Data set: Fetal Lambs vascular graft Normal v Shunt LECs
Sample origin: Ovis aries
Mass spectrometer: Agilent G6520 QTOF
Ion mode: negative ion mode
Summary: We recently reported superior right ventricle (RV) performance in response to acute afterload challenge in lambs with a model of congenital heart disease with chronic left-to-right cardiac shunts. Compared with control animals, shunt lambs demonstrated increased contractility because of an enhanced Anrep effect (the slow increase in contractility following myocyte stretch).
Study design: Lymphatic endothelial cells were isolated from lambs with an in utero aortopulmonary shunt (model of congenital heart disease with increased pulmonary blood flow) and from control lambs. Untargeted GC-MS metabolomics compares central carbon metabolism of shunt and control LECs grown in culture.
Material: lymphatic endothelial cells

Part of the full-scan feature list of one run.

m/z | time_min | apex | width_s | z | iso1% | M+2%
462.894 | 22.87 | 8.3e2 | 6 | - | - | -
305.218 | 22.88 | 9.8e2 | 29 | - | - | -
533.807 | 22.88 | 9.1e2 | 10 | - | - | -
274.881 | 22.90 | 1.5e3 | 93 | - | - | -
416.875 | 22.90 | 9.2e2 | 11 | - | - | -
254.955 | 22.90 | 8.3e2 | 16 | - | - | -
399.860 | 22.92 | 1.0e3 | 26 | - | - | -
280.938 | 22.93 | 9.9e2 | 28 | - | - | -
285.046 | 22.93 | 8.7e2 | 45 | - | - | -
209.003 | 22.93 | 8.6e2 | 6 | - | - | -
227.201 | 22.93 | 8.3e2 | 18 | - | - | -
358.877 | 22.95 | 1.6e3 | 53 | - | - | -
256.898 | 22.95 | 1.2e3 | 4 | - | - | -
396.218 | 22.95 | 9.5e2 | 78 | - | - | -
380.908 | 22.95 | 9.5e2 | 13 | - | - | -
477.838 | 22.95 | 9.0e2 | 124 | - | - | -
218.922 | 22.97 | 1.1e3 | 6 | - | - | -
163.007 | 22.97 | 8.6e2 | 8 | - | - | -
473.256 | 22.97 | 8.0e2 | 17 | - | - | -
1031.981 | 22.98 | 1.4e3 | 157 | - | - | -
536.807 | 23.00 | 1.4e3 | 28 | - | - | -
253.028 | 23.00 | 1.1e3 | 19 | - | - | -
580.812 | 23.02 | 1.1e3 | 72 | 1 | 40 | -
250.019 | 23.02 | 8.3e2 | 7 | - | - | -
533.813 | 23.03 | 1.0e3 | 20 | - | - | -
682.790 | 23.03 | 9.5e2 | 18 | 1 | 47 | -
233.046 | 23.03 | 9.1e2 | 13 | - | - | -
243.967 | 23.03 | 9.1e2 | 9 | - | - | -
433.298 | 23.05 | 1.3e3 | 13 | - | - | -
300.996 | 23.05 | 1.1e3 | 15 | - | - | -
305.214 | 23.05 | 8.1e2 | 11 | - | - | -
293.890 | 23.07 | 1.5e3 | 87 | - | - | -
166.024 | 23.07 | 1.1e3 | 23 | - | - | -
214.914 | 23.07 | 9.1e2 | 33 | - | - | -
496.879 | 23.07 | 8.2e2 | 5 | - | - | -
218.925 | 23.08 | 1.0e3 | 11 | - | - | -
137.936 | 23.08 | 9.4e2 | 48 | - | - | -
161.006 | 23.08 | 8.5e2 | 29 | - | - | -
98.952 | 23.12 | 9.0e2 | 112 | - | - | -
579.814 | 23.13 | 1.4e3 | 91 | - | - | -
439.872 | 23.13 | 1.4e3 | 33 | - | - | -
233.042 | 23.13 | 1.0e3 | 7 | - | - | -
446.881 | 23.13 | 8.0e2 | 24 | - | - | -
259.920 | 23.15 | 1.3e3 | 17 | - | - | -
406.864 | 23.15 | 1.1e3 | 41 | - | - | -
248.971 | 23.15 | 9.7e2 | 8 | - | - | -
280.932 | 23.15 | 8.6e2 | 7 | - | - | -
166.020 | 23.15 | 8.4e2 | 14 | - | - | -
171.138 | 23.17 | 1.2e3 | 89 | - | - | -
416.804 | 23.18 | 8.1e2 | 5 | - | - | -
433.292 | 23.20 | 1.3e3 | 21 | - | - | -
457.827 | 23.20 | 1.2e3 | 11 | - | - | -
445.185 | 23.20 | 1.0e3 | 17 | - | - | -
441.868 | 23.22 | 1.1e3 | 30 | - | - | -
205.012 | 23.22 | 1.1e3 | 17 | - | - | -
413.852 | 23.22 | 9.3e2 | 5 | - | - | -
280.938 | 23.22 | 8.4e2 | 10 | - | - | -
191.003 | 23.23 | 1.1e3 | 25 | - | - | -
580.819 | 23.23 | 9.7e2 | 9 | - | - | -
260.917 | 23.23 | 9.6e2 | 66 | - | - | -
199.169 | 23.23 | 8.1e2 | 26 | - | - | -
257.923 | 23.25 | 1.4e3 | 46 | - | - | -
214.912 | 23.25 | 1.1e3 | 10 | - | - | -
218.926 | 23.25 | 1.0e3 | 4 | - | - | -
350.839 | 23.25 | 9.3e2 | 18 | - | - | -
399.863 | 23.25 | 8.4e2 | 15 | - | - | -
256.896 | 23.27 | 9.9e2 | 15 | - | - | -
233.045 | 23.32 | 1.1e3 | 23 | - | - | -
311.167 | 23.32 | 9.7e2 | 32 | - | - | -
168.835 | 23.32 | 8.0e2 | 18 | - | - | -
265.035 | 23.33 | 1.5e3 | 10 | - | - | -
253.028 | 23.33 | 1.0e3 | 8 | - | - | -
161.004 | 23.33 | 8.4e2 | 19 | - | - | -
138.937 | 23.35 | 9.0e2 | 15 | - | - | -
254.957 | 23.35 | 8.8e2 | 17 | - | - | -
498.873 | 23.35 | 8.7e2 | 11 | - | - | -
181.009 | 23.35 | 8.3e2 | 16 | - | - | -
434.875 | 23.37 | 1.0e3 | 21 | - | - | -
442.856 | 23.37 | 1.0e3 | 10 | - | - | -
256.234 | 23.38 | 1.1e3 | 13 | - | - | -
415.868 | 23.38 | 9.1e2 | 11 | - | - | -
458.903 | 23.38 | 8.9e2 | 27 | - | - | -
305.218 | 23.38 | 8.2e2 | 5 | - | - | -
519.848 | 23.40 | 1.3e3 | 185 | - | - | -
214.916 | 23.42 | 9.1e2 | 17 | - | - | -
208.071 | 23.42 | 8.7e2 | 42 | - | - | -
196.883 | 23.43 | 1.4e3 | 16 | - | - | -
252.903 | 23.43 | 1.3e3 | 12 | - | - | -
163.003 | 23.43 | 9.3e2 | 22 | - | - | -
198.956 | 23.43 | 9.0e2 | 7 | - | - | -
430.835 | 23.45 | 1.3e3 | 43 | - | - | -
439.867 | 23.45 | 1.1e3 | 20 | - | - | -
473.258 | 23.45 | 9.3e2 | 11 | - | - | -
490.802 | 23.45 | 8.8e2 | 39 | - | - | -
234.921 | 23.47 | 1.4e3 | 84 | - | - | -
865.994 | 23.48 | 8.5e2 | 11 | - | - | -
416.867 | 23.50 | 1.0e3 | 8 | - | - | -
460.898 | 23.50 | 9.6e2 | 4 | - | - | -
291.198 | 23.50 | 8.9e2 | 40 | - | - | -
354.854 | 23.52 | 9.9e2 | 51 | - | - | -
